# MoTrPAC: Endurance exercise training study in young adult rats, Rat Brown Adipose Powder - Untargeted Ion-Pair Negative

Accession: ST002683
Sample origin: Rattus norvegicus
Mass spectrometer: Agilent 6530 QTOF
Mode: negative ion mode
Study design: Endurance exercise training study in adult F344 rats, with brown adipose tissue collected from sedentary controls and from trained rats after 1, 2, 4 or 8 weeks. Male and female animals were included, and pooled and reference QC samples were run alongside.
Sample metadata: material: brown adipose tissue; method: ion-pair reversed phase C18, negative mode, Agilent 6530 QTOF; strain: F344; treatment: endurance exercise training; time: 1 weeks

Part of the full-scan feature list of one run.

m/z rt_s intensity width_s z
798.056 820 3.0e3 44 -
732.043 820 2.9e3 20 -
704.049 820 2.9e3 25 -
814.046 820 2.4e3 4 -
796.049 820 2.3e3 11 -
572.016 820 2.1e3 15 -
362.159 821 8.7e3 4 -
359.185 821 4.7e3 4 -
687.025 821 4.4e3 17 -
579.017 821 4.0e3 13 -
691.030 821 3.8e3 19 -
754.056 821 3.2e3 20 -
694.038 821 3.0e3 23 -
700.041 821 2.9e3 37 -
794.055 821 2.6e3 50 -
854.056 821 2.4e3 34 -
626.036 821 2.3e3 6 -
1081.719 822 9.5e3 46 -
621.021 822 3.4e3 12 -
696.043 822 3.0e3 12 -
758.049 822 2.9e3 41 -
481.000 822 2.5e3 11 -
667.023 823 4.3e3 15 -
726.043 823 3.7e3 14 -
682.028 823 3.2e3 15 -
571.010 823 2.8e3 13 -
500.251 823 2.5e3 4 -
828.074 823 2.0e3 7 -
625.019 824 3.2e3 12 -
800.058 824 2.8e3 30 -
545.013 824 2.5e3 12 -
822.058 824 2.5e3 24 -
614.024 824 2.3e3 11 -
527.005 824 2.3e3 14 -
537.344 825 9.8e3 5 1
231.944 825 6.9e3 98 -
611.016 825 3.4e3 15 -
752.053 825 3.0e3 50 -
838.542 826 9.3e3 5 1
525.343 826 5.9e3 5 -
515.315 826 5.8e3 5 -
141.017 826 5.1e3 8 -
782.481 826 5.0e3 5 -
63.993 826 3.4e3 26 -
790.052 826 2.9e3 32 -
684.034 826 2.6e3 13 -
62.986 826 2.5e3 28 -
824.067 826 2.2e3 13 -
796.496 827 6.1e3 5 1
621.362 827 3.7e3 5 -
712.412 827 3.4e3 7 -
777.051 827 2.7e3 14 -
802.059 827 2.5e3 23 -
634.020 827 2.4e3 13 -
580.392 827 2.3e3 8 -
834.055 828 2.8e3 44 -
680.029 828 2.3e3 13 -
826.046 828 2.1e3 12 -
624.013 828 2.1e3 12 -
632.018 828 2.1e3 13 -
840.057 828 2.0e3 45 2
323.186 829 4.0e3 4 -
780.051 829 2.2e3 9 -
964.268 830 3.2e3 6 -
746.038 830 2.7e3 20 -
472.255 830 2.6e3 11 -
764.041 830 2.4e3 15 -
736.042 830 2.2e3 21 -
558.327 830 2.0e3 4 -
496.305 831 5.8e3 7 1
579.009 831 3.1e3 8 -
988.267 831 2.6e3 5 -
710.032 831 2.6e3 9 -
530.998 831 2.5e3 9 -
816.050 831 2.2e3 12 -
553.007 831 2.1e3 5 -
655.011 832 3.6e3 9 -
818.054 832 2.0e3 12 -
777.037 832 2.0e3 9 -
514.360 833 3.7e3 4 -
838.059 833 2.3e3 24 -
557.006 833 2.3e3 6 -
648.020 833 2.2e3 14 -
802.048 833 2.1e3 6 -
589.008 833 2.1e3 12 -
770.046 833 2.1e3 15 -
475.284 834 5.7e3 4 -
649.013 834 2.9e3 10 -
492.256 834 2.8e3 7 -
426.261 835 3.5e3 4 -
468.261 837 4.9e3 5 -
473.220 837 4.0e3 20 -
1155.058 837 2.3e3 10 -
1119.051 837 2.2e3 15 -
411.249 838 1.0e4 4 -
498.291 838 3.5e3 14 -
1039.032 838 2.6e3 16 -
546.267 838 2.5e3 6 -
352.245 838 2.5e3 38 -
471.263 839 5.3e3 22 -
